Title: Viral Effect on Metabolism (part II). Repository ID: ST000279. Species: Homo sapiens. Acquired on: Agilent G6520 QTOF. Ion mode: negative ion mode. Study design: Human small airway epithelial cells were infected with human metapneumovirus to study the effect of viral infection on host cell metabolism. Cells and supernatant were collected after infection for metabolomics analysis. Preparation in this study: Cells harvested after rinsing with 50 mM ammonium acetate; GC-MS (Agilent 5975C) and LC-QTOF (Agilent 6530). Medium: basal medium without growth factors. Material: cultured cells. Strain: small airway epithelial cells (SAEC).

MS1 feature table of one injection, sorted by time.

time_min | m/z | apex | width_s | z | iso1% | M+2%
2.92 | 275.105 | 1.3e3 | 45 | - | - | -
2.93 | 494.968 | 2.8e3 | 28 | - | - | -
2.93 | 351.221 | 1.9e3 | 9 | - | - | -
2.93 | 417.041 | 1.2e3 | 6 | - | - | -
2.95 | 380.976 | 2.9e3 | 38 | - | - | -
2.95 | 557.333 | 2.7e3 | 11 | 1 | 34 | -
2.95 | 777.553 | 2.6e3 | 19 | - | - | -
2.95 | 504.304 | 2.6e3 | 9 | - | - | -
2.95 | 444.972 | 2.4e3 | 30 | - | - | -
2.95 | 430.973 | 2.4e3 | 50 | - | - | -
2.95 | 665.302 | 1.8e3 | 11 | - | - | -
2.95 | 395.249 | 1.6e3 | 8 | - | - | -
2.95 | 601.360 | 1.6e3 | 10 | - | - | -
2.95 | 693.471 | 1.2e3 | 12 | - | - | -
2.97 | 723.346 | 3.6e3 | 9 | 1 | 38 | -
2.97 | 804.414 | 2.6e3 | 12 | 1 | 49 | -
2.97 | 283.028 | 1.8e3 | 7 | - | - | -
2.97 | 785.324 | 1.6e3 | 7 | - | - | -
2.97 | 1118.666 | 1.1e3 | 17 | - | - | -
2.98 | 330.980 | 3.5e3 | 43 | - | - | -
2.98 | 822.420 | 2.8e3 | 14 | 1 | 47 | -
2.98 | 663.328 | 2.5e3 | 9 | 1 | 39 | -
2.98 | 767.371 | 2.4e3 | 8 | 1 | 36 | -
2.98 | 842.393 | 1.6e3 | 14 | 1 | 59 | -
2.98 | 526.291 | 1.2e3 | 11 | - | - | -
3.00 | 844.407 | 2.5e3 | 13 | 1 | 50 | -
3.00 | 132.997 | 1.4e3 | 49 | - | - | -
3.02 | 394.974 | 2.9e3 | 34 | - | - | -
3.02 | 400.106 | 1.4e3 | 24 | - | - | -
3.03 | 500.275 | 3.1e3 | 13 | 1 | 41 | -
3.03 | 368.976 | 1.8e3 | 8 | - | - | -
3.03 | 529.300 | 1.7e3 | 13 | - | - | -
3.05 | 367.212 | 3.0e3 | 7 | - | - | -
3.05 | 485.278 | 2.2e3 | 11 | 1 | 37 | -
3.05 | 794.391 | 1.8e3 | 14 | - | - | -
3.05 | 411.241 | 1.3e3 | 11 | - | - | -
3.07 | 225.080 | 3.8e3 | 59 | - | - | -
3.07 | 476.277 | 3.5e3 | 16 | - | - | -
3.07 | 695.315 | 3.2e3 | 9 | 1 | 39 | -
3.07 | 739.344 | 1.4e3 | 9 | - | - | -
